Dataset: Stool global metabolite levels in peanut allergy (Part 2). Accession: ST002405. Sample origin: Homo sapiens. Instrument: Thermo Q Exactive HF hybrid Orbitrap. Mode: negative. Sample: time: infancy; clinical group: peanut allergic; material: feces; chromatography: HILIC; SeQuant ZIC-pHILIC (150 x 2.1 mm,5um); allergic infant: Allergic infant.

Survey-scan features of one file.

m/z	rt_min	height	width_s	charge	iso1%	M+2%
300.120	7.57	7.3e4	9	-	-	-
76.969	7.57	7.1e4	8	-	-	-
196.061	7.57	6.6e4	20	-	-	-
358.198	7.60	3.4e5	22	-	-	-
144.975	7.60	3.2e5	45	-	-	-
342.167	7.60	3.1e5	26	-	-	-
288.084	7.60	2.9e5	16	-	-	-
328.052	7.60	2.5e5	16	-	-	-
214.083	7.60	2.3e5	13	-	-	-
324.144	7.60	2.2e5	9	-	-	-
242.114	7.60	2.0e5	16	-	-	-
163.061	7.60	1.9e5	12	-	-	-
205.065	7.60	1.8e5	17	-	-	-
116.071	7.60	1.7e5	13	-	-	-
151.026	7.60	1.7e5	6	-	-	-
121.057	7.60	1.6e5	11	-	-	-
203.092	7.60	1.6e5	16	-	-	-
306.119	7.60	1.2e5	9	-	-	-
382.133	7.60	1.1e5	8	-	-	-
377.136	7.60	1.1e5	8	-	-	-
146.965	7.60	1.1e5	9	-	-	-
189.076	7.60	1.1e5	22	-	-	-
274.166	7.60	9.0e4	8	-	-	-
282.046	7.60	8.3e4	11	-	-	-
230.583	7.60	7.9e4	9	-	-	-
159.066	7.60	7.5e4	19	-	-	-
125.060	7.60	7.3e4	13	-	-	-
284.062	7.60	7.1e4	9	-	-	-
492.120	7.60	6.4e4	13	-	-	-
189.593	7.62	2.5e5	11	-	-	-
310.097	7.62	1.7e5	14	-	-	-
204.033	7.62	1.6e5	13	-	-	-
188.074	7.62	1.5e5	14	-	-	-
649.295	7.62	1.5e5	16	-	-	-
101.060	7.62	1.2e5	14	-	-	-
415.184	7.62	1.1e5	14	-	-	-
115.075	7.62	9.0e4	13	-	-	-
185.045	7.62	8.2e4	11	-	-	-
176.046	7.62	7.7e4	8	-	-	-
115.039	7.62	7.6e4	20	-	-	-
166.050	7.62	7.3e4	12	-	-	-
407.121	7.62	7.3e4	8	-	-	-
111.044	7.62	7.3e4	9	-	-	-
131.084	7.65	1.6e5	13	-	-	-
355.100	7.65	1.4e5	15	-	-	-
223.097	7.65	1.1e5	11	-	-	-
188.056	7.65	1.0e5	8	-	-	-
155.001	7.65	9.8e4	9	-	-	-
274.099	7.65	9.6e4	16	-	-	-
253.093	7.65	9.1e4	12	-	-	-
140.082	7.65	7.8e4	11	-	-	-
408.178	7.65	7.4e4	18	-	-	-
129.055	7.65	6.7e4	8	-	-	-
225.027	7.65	6.0e4	9	-	-	-
116.034	7.67	3.8e5	14	-	-	-
344.125	7.67	3.4e5	13	-	-	-
171.558	7.67	3.4e5	13	-	-	-
377.156	7.67	3.4e5	13	1	12	-
462.173	7.67	2.6e5	14	-	-	-
365.156	7.67	2.3e5	16	-	-	-
157.123	7.67	2.1e5	35	-	-	-
258.098	7.67	1.9e5	9	-	-	-
247.068	7.67	1.6e5	9	-	-	-
201.113	7.67	1.5e5	11	-	-	-
239.067	7.67	1.3e5	16	-	-	-
274.141	7.67	1.3e5	23	-	-	-
317.125	7.67	1.2e5	15	-	-	-
187.024	7.67	1.2e5	14	-	-	-
217.083	7.67	1.1e5	11	-	-	-
287.125	7.67	1.0e5	16	-	-	-
361.041	7.67	9.4e4	8	-	-	-
247.093	7.67	9.1e4	8	-	-	-
264.980	7.67	8.2e4	17	-	-	-
130.439	7.67	7.7e4	14	-	-	-
123.988	7.70	2.5e5	19	-	-	-
345.130	7.70	2.2e5	11	-	-	-
210.027	7.70	2.0e5	8	-	-	-
244.082	7.70	1.9e5	16	-	-	-
121.029	7.70	1.8e5	18	-	-	-
288.109	7.70	1.3e5	17	-	-	-
277.056	7.70	1.2e5	11	-	-	-
173.045	7.70	1.1e5	15	-	-	-
413.168	7.70	9.6e4	11	-	-	-
129.735	7.70	8.4e4	14	-	-	-
225.149	7.70	6.8e4	9	-	-	-
128.379	7.73	3.9e5	10	-	-	-
549.205	7.73	3.4e5	13	1	39	-
201.088	7.73	3.2e5	86	-	-	-
354.130	7.73	2.4e5	10	-	-	-
135.065	7.73	2.1e5	24	-	-	-
143.107	7.73	2.1e5	21	-	-	-
241.083	7.73	2.0e5	11	-	-	-
238.072	7.73	1.9e5	13	-	-	-
363.141	7.73	1.7e5	22	-	-	-
240.038	7.73	1.4e5	13	-	-	-
127.692	7.76	4.0e5	8	-	-	-
212.017	7.76	3.9e5	17	-	-	-
128.087	7.76	3.7e5	12	-	-	-
128.010	7.76	3.2e5	9	-	-	-
91.039	7.76	2.9e5	24	-	-	-
